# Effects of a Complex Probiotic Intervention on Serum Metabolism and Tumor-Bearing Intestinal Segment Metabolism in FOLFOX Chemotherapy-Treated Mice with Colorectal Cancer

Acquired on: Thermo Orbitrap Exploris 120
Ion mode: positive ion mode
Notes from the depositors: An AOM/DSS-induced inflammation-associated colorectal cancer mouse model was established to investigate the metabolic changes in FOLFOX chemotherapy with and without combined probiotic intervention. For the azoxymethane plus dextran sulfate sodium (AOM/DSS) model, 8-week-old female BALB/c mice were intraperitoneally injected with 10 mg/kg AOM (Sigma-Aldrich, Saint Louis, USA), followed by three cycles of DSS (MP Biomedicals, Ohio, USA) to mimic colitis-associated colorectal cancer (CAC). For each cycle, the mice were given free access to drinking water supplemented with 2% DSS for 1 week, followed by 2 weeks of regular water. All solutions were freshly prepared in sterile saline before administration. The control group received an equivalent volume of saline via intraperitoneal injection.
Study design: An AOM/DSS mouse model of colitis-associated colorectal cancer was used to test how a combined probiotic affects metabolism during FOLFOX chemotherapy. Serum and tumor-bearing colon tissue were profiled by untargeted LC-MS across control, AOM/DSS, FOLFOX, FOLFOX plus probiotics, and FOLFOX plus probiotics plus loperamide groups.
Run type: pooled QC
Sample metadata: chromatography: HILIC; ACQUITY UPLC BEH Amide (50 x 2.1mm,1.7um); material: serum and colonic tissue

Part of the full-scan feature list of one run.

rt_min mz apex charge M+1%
0.56 806.569 1.4e9 1 52
0.56 89.619 6.4e7 - -
0.56 89.731 3.4e7 - -
0.56 796.584 3.0e7 1 51
0.56 768.589 2.1e7 1 43
0.56 828.551 1.6e7 1 56
0.56 87.400 1.3e7 1 7
0.56 748.527 9.8e6 1 48
0.56 752.558 9.1e6 1 50
0.56 844.525 8.4e6 1 62
0.56 778.573 6.4e6 1 60
0.56 87.176 5.6e6 - -
0.56 332.331 5.4e6 - -
0.56 750.540 5.1e6 1 38
0.56 84.285 3.3e6 - -
0.58 782.569 1.0e9 1 48
0.58 804.552 2.7e7 1 52
0.58 800.616 2.1e7 1 54
0.58 304.300 2.0e7 1 24
0.58 87.288 1.0e7 - -
0.58 84.396 7.6e6 - -
0.58 820.524 6.7e6 1 44
0.58 724.526 6.0e6 1 45
0.58 742.574 4.6e6 1 41
0.58 792.552 4.1e6 1 69
0.58 794.567 3.5e6 1 60
0.59 786.600 1.1e9 1 47
0.59 784.583 6.3e8 1 45
0.59 87.400 5.0e7 - -
0.59 87.512 2.4e7 - -
0.59 84.621 9.2e6 - -
0.59 824.556 8.6e6 1 43
0.59 822.538 5.1e6 1 43
0.59 787.699 4.0e6 - -
0.60 772.584 5.1e7 1 48
0.60 746.606 1.1e7 1 48
0.60 770.568 1.0e7 1 47
0.60 744.590 7.1e6 1 43
0.60 184.073 5.8e6 - -
0.60 768.551 4.3e6 - -
0.61 758.569 2.6e9 1 47
0.61 756.553 5.7e7 1 48
0.61 780.552 4.4e7 1 48
0.61 84.510 3.6e7 - -
0.61 796.525 2.1e7 1 47
0.61 759.538 9.0e6 - -
0.61 769.556 5.3e6 - -
0.61 760.674 5.2e6 - -
0.61 81.619 5.1e6 - -
0.62 734.569 1.4e8 1 46
0.62 84.397 5.7e7 - -
0.62 732.553 1.7e7 1 41
0.62 744.553 1.5e7 1 50
0.62 746.568 8.6e6 1 43
0.62 730.538 6.9e6 1 49
0.62 720.590 4.0e6 1 48
0.62 748.583 3.8e6 1 51
0.62 764.524 3.4e6 1 37
0.63 111.055 4.4e6 - -
0.73 111.055 5.9e6 - -
0.73 230.248 5.9e6 1 15
0.73 108.056 4.1e6 1 5
0.80 192.048 3.6e6 1 11
0.81 74.096 1.1e7 - -
0.84 188.201 3.6e6 1 13
0.90 74.096 1.0e7 - -
0.95 150.113 3.6e6 1 6
1.00 74.096 9.8e6 - -
1.03 235.108 6.3e6 1 13
1.03 218.081 4.2e6 1 13
1.04 184.064 4.0e6 1 5
1.05 139.050 4.7e6 1 7
1.09 74.096 1.0e7 - -
1.12 74.096 1.2e7 - -
1.13 154.061 6.1e6 1 7
1.13 286.103 5.3e6 1 12
1.15 113.034 5.2e6 1 4
1.20 283.050 3.6e6 - -
1.21 285.047 5.8e6 - -
1.21 444.056 4.0e6 1 15
1.21 287.044 3.7e6 - -
1.22 114.066 1.7e8 1 4
1.22 137.046 6.2e7 - -
1.22 713.066 4.0e7 1 10
1.22 711.069 3.3e7 1 11
1.22 717.061 1.8e7 1 6
1.22 709.072 1.8e7 1 9
1.22 338.050 1.6e7 - -
1.22 340.047 1.3e7 - -
1.22 177.043 8.0e6 - -
1.22 179.040 7.6e6 - -
1.22 446.053 4.8e6 - -
1.22 707.075 3.8e6 1 8
1.23 336.053 8.2e6 - -
1.23 342.044 5.4e6 - -
1.23 1194.090 5.2e6 1 18
1.24 227.125 5.8e6 1 9
1.24 250.104 5.1e6 1 10
1.25 137.046 7.4e7 1 6
1.25 1192.093 4.6e6 1 19
1.26 115.069 7.7e6 1 1
1.43 426.358 1.5e7 1 27
1.44 155.174 8.1e6 1 7
1.46 805.621 9.1e6 - -
1.46 803.606 3.3e6 1 52
1.50 806.624 4.6e6 - -
1.51 807.636 1.5e7 1 51
1.51 424.342 7.0e6 1 28
1.55 400.342 8.5e6 1 26
1.56 398.326 3.5e6 1 27
1.57 813.683 4.0e7 1 53
1.57 811.668 1.8e7 1 52
1.57 799.668 3.8e6 1 48
1.59 785.652 6.7e6 - -
1.67 78.175 6.8e6 - -
1.68 194.081 1.0e7 - -
1.68 190.050 7.3e6 - -
1.69 757.622 7.9e6 1 43
1.69 372.311 7.6e6 1 23
1.69 759.636 7.6e6 1 51
1.69 787.666 4.4e6 1 56
1.69 786.655 3.8e6 - -
1.71 731.605 1.5e8 1 46
1.71 729.590 4.0e7 1 43
1.71 727.573 1.1e7 1 45
1.71 370.295 7.5e6 1 24
1.71 81.290 7.1e6 - -
1.71 78.398 5.3e6 - -
1.71 745.622 5.1e6 1 49
1.71 753.588 4.1e6 1 46
1.71 707.587 3.7e6 1 15
1.72 725.556 2.6e7 1 47
1.72 741.530 2.2e7 1 46
1.72 717.590 1.8e7 1 45
1.72 184.074 5.3e6 - -
1.72 368.279 4.8e6 1 26
1.74 703.574 1.3e9 1 44
1.74 701.559 1.1e8 1 44
1.74 78.175 6.1e7 - -
1.74 78.287 2.7e7 - -
1.74 77.951 5.5e6 - -
1.74 704.659 3.4e6 - -
1.77 568.339 1.9e8 1 33
1.77 689.559 6.0e7 1 41
1.77 550.387 6.5e6 1 31
1.78 544.339 2.5e8 1 30
1.78 675.543 2.0e7 1 38
1.78 1091.702 8.5e6 1 57
1.78 1111.672 5.3e6 1 67
1.78 590.321 4.9e6 1 30
1.78 300.199 4.6e6 1 19
1.78 344.279 3.8e6 1 20
1.78 606.295 3.6e6 - -
1.79 1067.702 1.5e7 1 52
1.79 608.464 9.8e6 1 33
1.79 566.322 6.7e6 1 31
1.79 582.295 5.0e6 - -
1.80 524.370 3.7e8 1 29
1.80 1047.732 1.1e7 1 58
1.80 562.327 6.2e6 - -
1.80 560.312 4.2e6 - -
1.80 606.448 3.5e6 1 41
1.82 522.355 2.7e8 1 29
1.82 1043.702 3.3e7 1 59
1.82 480.344 1.3e7 1 29
1.84 510.355 2.0e7 1 26
1.84 542.321 1.8e7 1 32
1.84 558.295 1.0e7 1 25
1.84 580.434 6.0e6 1 34
1.85 520.339 6.9e8 1 30
1.85 1015.671 8.8e7 1 54
1.85 74.096 7.1e6 - -
1.85 747.429 4.6e6 1 33
1.85 578.417 3.7e6 1 33
1.85 112.853 3.5e6 - -
1.85 466.329 3.3e6 1 22
1.86 496.339 9.0e8 1 26
1.86 991.672 5.5e7 1 54
1.86 518.322 2.2e7 1 28
1.86 526.292 1.3e7 1 30
1.86 534.295 1.1e7 1 24
1.86 112.050 1.1e7 1 5
1.86 723.430 5.5e6 1 35
1.86 1021.626 3.3e6 1 63
1.87 1063.671 7.8e7 1 57
1.87 552.402 1.4e7 1 30
1.87 502.292 1.0e7 1 26
1.87 572.370 7.5e6 1 36
1.87 464.312 3.5e6 1 28
1.87 795.429 3.3e6 1 50
1.88 568.339 6.8e8 1 34
1.88 1039.671 5.9e7 1 60
1.88 1087.672 3.6e7 1 63
1.88 550.386 3.5e7 1 35
1.88 1135.672 1.5e7 1 72
1.88 590.321 1.5e7 1 32
1.88 494.324 1.2e7 1 27
1.88 606.295 9.2e6 1 37
1.89 1111.672 3.6e7 1 67
1.89 538.386 3.0e7 1 30
